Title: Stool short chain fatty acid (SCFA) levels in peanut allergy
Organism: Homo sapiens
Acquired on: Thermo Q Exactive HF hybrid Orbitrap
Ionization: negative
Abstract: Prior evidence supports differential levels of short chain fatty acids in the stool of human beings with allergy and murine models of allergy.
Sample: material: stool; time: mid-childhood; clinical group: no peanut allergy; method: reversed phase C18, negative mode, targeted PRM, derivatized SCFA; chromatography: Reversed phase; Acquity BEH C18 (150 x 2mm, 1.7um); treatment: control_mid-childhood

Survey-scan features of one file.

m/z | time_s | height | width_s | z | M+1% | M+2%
239.935 | 360 | 5.2e3 | 3 | - | - | -
356.831 | 360 | 7.5e3 | 44 | - | - | -
295.905 | 360 | 6.5e3 | 11 | - | - | -
342.825 | 360 | 5.6e3 | 9 | - | - | -
201.113 | 360 | 5.3e3 | 13 | - | - | -
320.904 | 361 | 1.1e4 | 64 | - | - | -
273.098 | 361 | 6.1e3 | 24 | - | - | -
256.895 | 361 | 8.2e3 | 30 | - | - | -
168.948 | 361 | 7.5e3 | 5 | - | - | -
273.923 | 361 | 7.0e3 | 19 | - | - | -
227.053 | 361 | 7.0e3 | 18 | - | - | -
314.874 | 361 | 6.2e3 | 5 | - | - | -
293.126 | 361 | 5.2e3 | 2 | - | - | -
225.002 | 361 | 4.8e3 | 2 | - | - | -
160.914 | 361 | 1.0e4 | 3 | - | - | -
424.819 | 361 | 6.4e3 | 9 | - | - | -
199.002 | 361 | 6.0e3 | 6 | - | - | -
226.900 | 361 | 6.0e3 | 4 | - | - | -
312.935 | 361 | 5.5e3 | 7 | - | - | -
171.831 | 362 | 6.8e3 | 9 | - | - | -
387.876 | 362 | 5.7e3 | 6 | - | - | -
207.983 | 362 | 4.9e3 | 3 | - | - | -
398.887 | 362 | 4.9e3 | 4 | - | - | -
330.095 | 362 | 4.8e3 | 2 | - | - | -
235.990 | 362 | 8.8e3 | 5 | - | - | -
301.935 | 362 | 5.8e3 | 6 | - | - | -
383.852 | 362 | 5.4e3 | 4 | - | - | -
228.963 | 362 | 1.4e4 | 64 | - | - | -
320.066 | 362 | 8.4e3 | 4 | - | - | -
259.909 | 362 | 7.4e3 | 11 | - | - | -
172.929 | 362 | 5.1e3 | 11 | - | - | -
168.923 | 363 | 5.9e3 | 10 | - | - | -
168.835 | 363 | 5.6e3 | 55 | - | - | -
309.880 | 363 | 2.2e4 | 64 | - | - | -
284.089 | 363 | 2.1e4 | 4 | - | - | -
187.014 | 363 | 6.8e3 | 34 | - | - | -
225.062 | 363 | 5.4e3 | 4 | - | - | -
306.938 | 363 | 4.9e3 | 3 | - | - | -
265.911 | 363 | 1.9e4 | 65 | - | - | -
189.076 | 363 | 6.7e3 | 27 | - | - | -
235.861 | 363 | 1.0e4 | 10 | - | - | -
220.924 | 363 | 6.3e3 | 14 | - | - | -
390.875 | 363 | 6.2e3 | 4 | - | - | -
219.931 | 363 | 4.9e3 | 2 | - | - | -
268.921 | 364 | 5.3e3 | 3 | - | - | -
272.890 | 364 | 5.1e3 | 12 | - | - | -
191.931 | 364 | 5.5e3 | 6 | - | - | -
207.877 | 364 | 5.4e3 | 8 | - | - | -
159.886 | 364 | 5.1e3 | 17 | - | - | -
168.948 | 364 | 7.1e3 | 4 | - | - | -
417.925 | 364 | 6.4e3 | 59 | - | - | -
244.897 | 364 | 6.3e3 | 19 | - | - | -
286.912 | 364 | 5.9e3 | 3 | - | - | -
162.838 | 365 | 8.4e3 | 63 | - | - | -
263.890 | 365 | 5.2e3 | 3 | - | - | -
160.841 | 365 | 8.7e3 | 52 | - | - | -
335.897 | 365 | 5.1e3 | 4 | - | - | -
168.948 | 365 | 9.7e3 | 6 | - | - | -
305.074 | 365 | 8.9e3 | 2 | - | - | -
187.941 | 365 | 6.5e3 | 59 | - | - | -
240.994 | 365 | 5.9e3 | 2 | - | - | -
196.894 | 365 | 5.7e3 | 11 | - | - | -
236.936 | 365 | 5.4e3 | 5 | - | - | -
469.913 | 365 | 5.7e3 | 16 | - | - | -
174.996 | 366 | 1.4e4 | 4 | - | - | -
235.990 | 366 | 8.8e3 | 4 | - | - | -
181.016 | 366 | 8.3e3 | 5 | - | - | -
168.919 | 366 | 5.9e3 | 18 | - | - | -
345.902 | 366 | 5.2e3 | 12 | - | - | -
463.896 | 366 | 5.0e3 | 5 | - | - | -
334.066 | 367 | 1.4e4 | 3 | - | - | -
283.065 | 367 | 1.3e4 | 27 | - | - | -
160.914 | 367 | 9.0e3 | 4 | - | - | -
171.831 | 367 | 6.0e3 | 6 | - | - | -
182.921 | 367 | 5.7e3 | 9 | - | - | -
158.892 | 368 | 5.7e3 | 4 | - | - | -
204.892 | 368 | 5.5e3 | 9 | - | - | -
261.134 | 368 | 1.0e4 | 24 | - | - | -
419.158 | 368 | 7.7e3 | 2 | - | - | -
157.086 | 368 | 5.4e3 | 6 | - | - | -
375.844 | 368 | 5.3e3 | 19 | - | - | -
358.861 | 368 | 5.8e3 | 9 | - | - | -
200.129 | 368 | 6.4e3 | 37 | - | - | -
392.870 | 368 | 6.2e3 | 50 | - | - | -
291.074 | 368 | 5.7e3 | 2 | - | - | -
202.960 | 369 | 5.9e3 | 31 | - | - | -
191.929 | 369 | 5.2e3 | 7 | - | - | -
389.124 | 369 | 1.1e4 | 2 | - | - | -
263.150 | 369 | 9.9e3 | 40 | - | - | -
416.143 | 369 | 7.2e3 | 2 | - | - | -
468.897 | 369 | 6.6e3 | 11 | - | - | -
421.135 | 369 | 6.2e3 | 1 | - | - | -
237.924 | 369 | 5.8e3 | 11 | - | - | -
209.833 | 369 | 1.6e4 | 63 | - | - | -
365.889 | 369 | 8.5e3 | 24 | - | - | -
283.947 | 369 | 6.4e3 | 30 | - | - | -
464.879 | 369 | 5.9e3 | 2 | - | - | -
231.863 | 369 | 5.9e3 | 14 | - | - | -
236.936 | 369 | 5.5e3 | 12 | - | - | -
360.858 | 369 | 5.4e3 | 5 | - | - | -
222.911 | 370 | 7.4e3 | 62 | - | - | -
263.889 | 370 | 6.3e3 | 7 | - | - | -
284.886 | 370 | 6.1e3 | 2 | - | - | -
319.889 | 370 | 5.8e3 | 6 | - | - | -
226.900 | 370 | 5.3e3 | 7 | - | - | -
219.845 | 370 | 5.1e3 | 3 | - | - | -
207.984 | 370 | 5.0e3 | 6 | - | - | -
268.921 | 370 | 4.9e3 | 6 | - | - | -
174.996 | 370 | 1.4e4 | 7 | - | - | -
309.148 | 370 | 1.3e4 | 3 | - | - | -
181.016 | 370 | 8.7e3 | 4 | - | - | -
345.864 | 370 | 6.6e3 | 46 | - | - | -
391.897 | 370 | 6.3e3 | 9 | - | - | -
342.825 | 370 | 5.1e3 | 2 | - | - | -
173.045 | 370 | 4.8e3 | 3 | - | - | -
235.990 | 370 | 9.4e3 | 7 | - | - | -
314.924 | 370 | 6.8e3 | 19 | - | - | -
286.912 | 370 | 6.5e3 | 21 | - | - | -
225.002 | 370 | 5.2e3 | 5 | - | - | -
398.887 | 370 | 5.1e3 | 7 | - | - | -
202.918 | 370 | 5.0e3 | 4 | - | - | -
266.910 | 370 | 7.0e3 | 51 | - | - | -
208.960 | 370 | 5.4e3 | 5 | - | - | -
296.948 | 370 | 5.1e3 | 2 | - | - | -
462.879 | 371 | 6.4e3 | 12 | - | - | -
390.875 | 371 | 5.6e3 | 7 | - | - | -
419.013 | 371 | 2.3e4 | 2 | - | - | -
421.011 | 371 | 1.5e4 | 2 | - | - | -
321.114 | 371 | 2.4e4 | 2 | - | - | -
172.069 | 371 | 7.0e3 | 51 | - | - | -
385.939 | 371 | 5.0e3 | 7 | - | - | -
171.940 | 372 | 5.2e3 | 3 | - | - | -
241.102 | 372 | 1.1e4 | 3 | - | - | -
163.039 | 372 | 6.1e3 | 5 | - | - | -
358.861 | 372 | 5.5e3 | 16 | - | - | -
267.848 | 373 | 1.1e4 | 62 | - | - | -
256.921 | 373 | 5.4e3 | 7 | - | - | -
181.931 | 373 | 5.1e3 | 6 | - | - | -
301.935 | 373 | 5.1e3 | 7 | - | - | -
255.822 | 373 | 1.1e4 | 24 | - | - | -
208.961 | 373 | 5.1e3 | 2 | - | - | -
295.905 | 373 | 4.9e3 | 3 | - | - | -
181.016 | 373 | 8.4e3 | 3 | - | - | -
219.862 | 373 | 5.6e3 | 13 | - | - | -
238.083 | 373 | 9.8e3 | 3 | - | - | -
345.902 | 373 | 6.7e3 | 20 | - | - | -
168.948 | 373 | 6.2e3 | 4 | - | - | -
347.059 | 373 | 5.7e3 | 2 | - | - | -
196.894 | 374 | 5.8e3 | 7 | - | - | -
365.849 | 374 | 5.3e3 | 2 | - | - | -
311.082 | 374 | 1.0e4 | 4 | - | - | -
290.874 | 374 | 8.9e3 | 48 | - | - | -
166.014 | 374 | 8.5e3 | 49 | - | - | -
374.078 | 374 | 6.5e3 | 2 | - | - | -
180.923 | 374 | 6.3e3 | 15 | - | - | -
197.807 | 374 | 5.9e3 | 8 | - | - | -
335.897 | 374 | 5.3e3 | 6 | - | - | -
350.859 | 374 | 5.1e3 | 2 | - | - | -
314.924 | 375 | 4.9e3 | 4 | - | - | -
196.946 | 375 | 2.1e4 | 61 | - | - | -
235.862 | 375 | 9.1e3 | 11 | - | - | -
320.064 | 375 | 2.4e4 | 3 | - | - | -
357.954 | 375 | 8.2e3 | 3 | - | - | -
162.912 | 375 | 7.3e3 | 45 | - | - | -
354.967 | 375 | 7.0e3 | 2 | - | - | -
180.812 | 375 | 5.6e3 | 24 | - | - | -
324.859 | 375 | 5.0e3 | 8 | - | - | -
433.837 | 375 | 4.9e3 | 13 | - | - | -
325.056 | 375 | 1.4e4 | 3 | - | - | -
160.914 | 375 | 8.3e3 | 4 | - | - | -
250.916 | 375 | 5.4e3 | 2 | - | - | -
356.965 | 375 | 4.9e3 | 2 | - | - | -
301.918 | 376 | 1.6e4 | 67 | - | - | -
384.894 | 376 | 5.5e3 | 6 | - | - | -
226.900 | 376 | 5.0e3 | 9 | - | - | -
241.108 | 377 | 5.9e3 | 4 | - | - | -
159.102 | 377 | 8.0e3 | 49 | - | - | -
341.906 | 377 | 5.1e3 | 7 | - | - | -
391.888 | 377 | 4.8e3 | 5 | - | - | -
265.851 | 377 | 1.6e4 | 66 | - | - | -
255.951 | 377 | 4.9e3 | 3 | - | - | -
336.168 | 377 | 1.2e4 | 3 | - | - | -
235.991 | 377 | 9.3e3 | 4 | - | - | -
181.016 | 377 | 8.6e3 | 4 | - | - | -
373.905 | 377 | 5.4e3 | 8 | - | - | -
182.921 | 377 | 5.0e3 | 4 | - | - | -
261.892 | 378 | 7.7e3 | 63 | - | - | -
168.948 | 378 | 6.3e3 | 3 | - | - | -
192.890 | 378 | 5.6e3 | 3 | - | - | -
348.084 | 378 | 7.7e3 | 3 | - | - | -
463.896 | 378 | 6.8e3 | 30 | - | - | -
391.897 | 378 | 5.5e3 | 13 | - | - | -
237.924 | 378 | 5.2e3 | 15 | - | - | -
355.856 | 378 | 5.0e3 | 6 | - | - | -
360.858 | 378 | 4.9e3 | 5 | - | - | -
207.878 | 379 | 5.0e3 | 6 | - | - | -
165.930 | 379 | 4.9e3 | 4 | - | - | -
302.078 | 379 | 1.4e4 | 4 | - | - | -
321.904 | 379 | 1.1e4 | 65 | - | - | -
160.914 | 379 | 9.7e3 | 5 | - | - | -
468.897 | 379 | 5.8e3 | 8 | - | - | -
161.893 | 379 | 5.6e3 | 17 | - | - | -
194.937 | 379 | 5.2e3 | 10 | - | - | -
462.879 | 379 | 5.7e3 | 22 | - | - | -
249.905 | 379 | 8.7e3 | 61 | - | - | -
284.141 | 379 | 8.6e3 | 3 | - | - | -
179.902 | 379 | 7.3e3 | 51 | - | - | -
204.892 | 379 | 6.7e3 | 7 | - | - | -
329.839 | 379 | 5.4e3 | 6 | - | - | -
323.100 | 380 | 1.1e4 | 2 | - | - | -
273.923 | 380 | 5.5e3 | 10 | - | - | -
288.901 | 380 | 7.3e3 | 61 | - | - | -
170.870 | 380 | 6.5e3 | 34 | - | - | -
201.113 | 380 | 5.0e3 | 11 | - | - | -
160.982 | 380 | 4.9e3 | 5 | - | - | -
174.996 | 381 | 1.4e4 | 6 | - | - | -
181.016 | 381 | 8.5e3 | 6 | - | - | -
398.887 | 381 | 6.1e3 | 8 | - | - | -
314.874 | 381 | 6.0e3 | 28 | - | - | -
284.886 | 381 | 5.9e3 | 6 | - | - | -
236.936 | 381 | 5.6e3 | 30 | - | - | -
306.938 | 381 | 5.3e3 | 7 | - | - | -
202.918 | 381 | 5.3e3 | 14 | - | - | -
319.889 | 381 | 4.9e3 | 15 | - | - | -
282.073 | 381 | 2.3e4 | 3 | - | - | -
299.114 | 381 | 6.0e3 | 4 | - | - | -
180.813 | 381 | 5.0e3 | 4 | - | - | -
384.875 | 381 | 4.9e3 | 2 | - | - | -
365.889 | 381 | 7.7e3 | 5 | - | - | -
250.047 | 381 | 6.3e3 | 2 | - | - | -
295.905 | 381 | 5.2e3 | 6 | - | - | -
370.887 | 382 | 1.5e4 | 66 | - | - | -
163.039 | 382 | 6.1e3 | 7 | - | - | -
242.875 | 382 | 5.6e3 | 4 | - | - | -
385.939 | 382 | 5.1e3 | 6 | - | - | -
250.145 | 383 | 1.4e4 | 66 | - | - | -
180.930 | 383 | 8.9e3 | 3 | - | - | -
241.069 | 383 | 7.5e3 | 41 | - | - | -
168.923 | 383 | 5.3e3 | 8 | - | - | -
219.862 | 383 | 5.2e3 | 5 | - | - | -
174.085 | 383 | 5.1e3 | 6 | - | - | -
337.116 | 383 | 9.6e3 | 2 | - | - | -
235.990 | 383 | 9.4e3 | 6 | - | - | -
159.964 | 383 | 6.5e3 | 12 | - | - | -
424.819 | 383 | 6.1e3 | 18 | - | - | -
171.940 | 383 | 5.2e3 | 10 | - | - | -
295.882 | 384 | 6.1e3 | 31 | - | - | -
266.078 | 384 | 1.2e4 | 3 | - | - | -
263.889 | 384 | 5.7e3 | 6 | - | - | -
355.855 | 384 | 5.0e3 | 9 | - | - | -
168.919 | 384 | 4.8e3 | 14 | - | - | -
191.931 | 384 | 5.7e3 | 7 | - | - | -
193.932 | 384 | 4.9e3 | 5 | - | - | -
168.948 | 385 | 7.1e3 | 4 | - | - | -
299.114 | 385 | 5.3e3 | 12 | - | - | -
244.897 | 385 | 6.7e3 | 17 | - | - | -
269.085 | 385 | 5.7e3 | 10 | - | - | -
200.940 | 385 | 6.2e3 | 14 | - | - | -
299.096 | 385 | 4.9e3 | 2 | - | - | -
160.914 | 386 | 8.2e3 | 7 | - | - | -
165.894 | 386 | 5.5e3 | 6 | - | - | -
387.115 | 386 | 4.9e3 | 7 | - | - | -
180.812 | 386 | 6.5e3 | 12 | - | - | -
174.915 | 387 | 8.7e3 | 1 | - | - | -
160.982 | 387 | 5.7e3 | 9 | - | - | -
322.893 | 387 | 5.3e3 | 3 | - | - | -
468.897 | 387 | 4.9e3 | 2 | - | - | -
167.836 | 387 | 2.0e4 | 58 | - | - | -
390.875 | 387 | 5.7e3 | 6 | - | - | -
174.996 | 387 | 1.5e4 | 4 | - | - | -
235.990 | 387 | 9.8e3 | 4 | - | - | -
181.016 | 387 | 8.4e3 | 5 | - | - | -
356.924 | 387 | 7.4e3 | 62 | - | - | -
171.831 | 387 | 6.7e3 | 23 | - | - | -
352.873 | 387 | 6.4e3 | 47 | - | - | -
271.065 | 387 | 5.9e3 | 21 | - | - | -
363.131 | 387 | 5.6e3 | 1 | - | - | -
498.232 | 387 | 5.3e3 | 2 | - | - | -
469.913 | 387 | 5.2e3 | 9 | - | - | -
180.923 | 387 | 5.2e3 | 4 | - | - | -
222.899 | 387 | 5.0e3 | 7 | - | - | -
257.103 | 387 | 2.1e4 | 26 | - | - | -
181.931 | 387 | 6.1e3 | 3 | - | - | -
197.807 | 387 | 5.6e3 | 8 | - | - | -
288.915 | 387 | 5.2e3 | 10 | - | - | -
314.924 | 387 | 5.2e3 | 14 | - | - | -
286.084 | 387 | 5.0e3 | 4 | - | - | -
292.058 | 388 | 1.3e4 | 3 | - | - | -
435.236 | 388 | 1.2e4 | 3 | - | - | -
231.124 | 388 | 6.7e3 | 27 | - | - | -
201.113 | 388 | 5.7e3 | 3 | - | - | -
405.877 | 388 | 5.1e3 | 6 | - | - | -
207.051 | 388 | 5.0e3 | 3 | - | - | -
189.888 | 388 | 4.8e3 | 2 | - | - | -
160.914 | 389 | 9.3e3 | 2 | - | - | -
285.080 | 389 | 2.5e4 | 18 | - | - | -
219.862 | 389 | 5.5e3 | 11 | - | - | -
165.930 | 389 | 5.1e3 | 8 | - | - | -
180.923 | 389 | 6.9e3 | 7 | - | - | -
468.897 | 389 | 5.4e3 | 2 | - | - | -
197.081 | 389 | 4.8e3 | 17 | - | - | -
273.923 | 390 | 8.5e3 | 29 | - | - | -
165.894 | 390 | 5.4e3 | 6 | - | - | -
231.863 | 390 | 5.0e3 | 5 | - | - | -
386.147 | 390 | 1.4e4 | 3 | - | - | -
160.914 | 390 | 8.3e3 | 2 | - | - | -
398.887 | 390 | 6.2e3 | 2 | - | - | -
438.874 | 390 | 7.4e3 | 30 | - | - | -
296.947 | 390 | 5.3e3 | 3 | - | - | -
199.002 | 390 | 4.9e3 | 3 | - | - | -
174.996 | 391 | 1.3e4 | 5 | - | - | -
235.990 | 391 | 9.5e3 | 4 | - | - | -
181.015 | 391 | 8.5e3 | 5 | - | - | -
156.066 | 391 | 5.5e3 | 13 | - | - | -
273.135 | 391 | 5.2e3 | 12 | - | - | -
306.938 | 391 | 5.8e3 | 5 | - | - | -
324.859 | 391 | 5.5e3 | 10 | - | - | -
387.876 | 391 | 6.4e3 | 48 | - | - | -
176.883 | 391 | 5.1e3 | 3 | - | - | -
226.900 | 391 | 5.1e3 | 5 | - | - | -
303.110 | 392 | 1.3e4 | 2 | - | - | -
252.099 | 392 | 9.3e3 | 4 | - | - | -
191.931 | 392 | 6.4e3 | 8 | - | - | -
160.914 | 393 | 8.0e3 | 3 | - | - | -
171.019 | 393 | 5.4e3 | 2 | - | - | -
171.831 | 393 | 6.2e3 | 5 | - | - | -
206.057 | 393 | 9.4e3 | 2 | - | - | -
390.902 | 393 | 5.2e3 | 4 | - | - | -
266.078 | 394 | 7.3e3 | 4 | - | - | -
277.094 | 394 | 2.1e4 | 3 | - | - | -
160.914 | 394 | 9.7e3 | 3 | - | - | -
291.110 | 394 | 7.6e3 | 2 | - | - | -
186.939 | 394 | 6.1e3 | 2 | - | - | -
375.844 | 394 | 4.9e3 | 4 | - | - | -
385.880 | 394 | 4.9e3 | 7 | - | - | -
390.875 | 394 | 6.2e3 | 24 | - | - | -
159.964 | 394 | 4.9e3 | 5 | - | - | -
369.861 | 394 | 6.7e3 | 7 | - | - | -
165.930 | 394 | 4.9e3 | 4 | - | - | -
384.885 | 395 | 6.6e3 | 42 | - | - | -
398.887 | 395 | 5.8e3 | 9 | - | - | -
241.108 | 395 | 5.4e3 | 16 | - | - | -
168.948 | 395 | 6.7e3 | 6 | - | - | -
384.863 | 395 | 4.9e3 | 2 | - | - | -
235.990 | 395 | 9.5e3 | 9 | - | - | -
180.931 | 395 | 6.1e3 | 2 | - | - | -
286.912 | 395 | 5.7e3 | 10 | - | - | -
189.870 | 395 | 5.5e3 | 11 | - | - | -
204.956 | 395 | 5.8e3 | 35 | - | - | -
231.871 | 395 | 5.3e3 | 3 | - | - | -
336.041 | 395 | 4.8e3 | 2 | - | - | -
250.083 | 396 | 7.0e3 | 3 | - | - | -
316.875 | 396 | 6.2e3 | 31 | - | - | -
424.819 | 396 | 5.9e3 | 7 | - | - | -
468.897 | 396 | 5.3e3 | 4 | - | - | -
200.129 | 396 | 4.9e3 | 2 | - | - | -
390.902 | 397 | 6.3e3 | 10 | - | - | -
180.041 | 397 | 5.4e3 | 5 | - | - | -
250.887 | 397 | 1.2e4 | 66 | - | - | -
189.921 | 397 | 6.0e3 | 3 | - | - | -
171.831 | 397 | 5.8e3 | 6 | - | - | -
176.883 | 397 | 5.4e3 | 12 | - | - | -
360.858 | 397 | 5.2e3 | 8 | - | - | -
202.918 | 397 | 5.1e3 | 5 | - | - | -
160.914 | 397 | 8.0e3 | 4 | - | - | -
337.116 | 397 | 1.5e4 | 3 | - | - | -
324.859 | 398 | 5.1e3 | 5 | - | - | -
365.889 | 398 | 7.3e3 | 10 | - | - | -
295.905 | 398 | 4.8e3 | 3 | - | - | -
338.053 | 399 | 2.4e4 | 3 | - | - | -
302.076 | 399 | 2.2e4 | 3 | - | - | -
358.861 | 399 | 5.5e3 | 25 | - | - | -
318.068 | 399 | 1.5e4 | 3 | - | - | -
257.819 | 399 | 1.0e4 | 60 | - | - | -
378.071 | 399 | 9.0e3 | 3 | - | - | -
340.050 | 399 | 8.5e3 | 3 | - | - | -
416.069 | 399 | 7.8e3 | 3 | - | - | -
378.062 | 399 | 6.9e3 | 3 | - | - | -
446.999 | 399 | 5.8e3 | 3 | - | - | -
364.047 | 399 | 5.5e3 | 3 | - | - | -
322.893 | 399 | 4.9e3 | 10 | - | - | -
343.090 | 399 | 1.4e4 | 3 | - | - | -
281.091 | 399 | 8.9e3 | 3 | - | - | -
180.812 | 399 | 6.6e3 | 6 | - | - | -
379.011 | 399 | 5.4e3 | 2 | - | - | -
271.065 | 399 | 5.3e3 | 4 | - | - | -
237.924 | 399 | 5.1e3 | 9 | - | - | -
365.072 | 400 | 8.8e3 | 3 | - | - | -
179.980 | 400 | 6.6e3 | 62 | - | - | -
373.905 | 400 | 5.3e3 | 4 | - | - | -
309.963 | 400 | 9.6e3 | 2 | - | - | -
181.015 | 400 | 8.5e3 | 11 | - | - | -
211.046 | 400 | 7.1e3 | 2 | - | - | -
345.902 | 400 | 5.8e3 | 2 | - | - | -
306.938 | 400 | 4.9e3 | 6 | - | - | -
174.996 | 400 | 1.4e4 | 9 | - | - | -
355.855 | 400 | 5.7e3 | 4 | - | - | -
189.870 | 400 | 5.8e3 | 10 | - | - | -
200.940 | 400 | 5.6e3 | 12 | - | - | -
180.912 | 400 | 5.0e3 | 15 | - | - | -
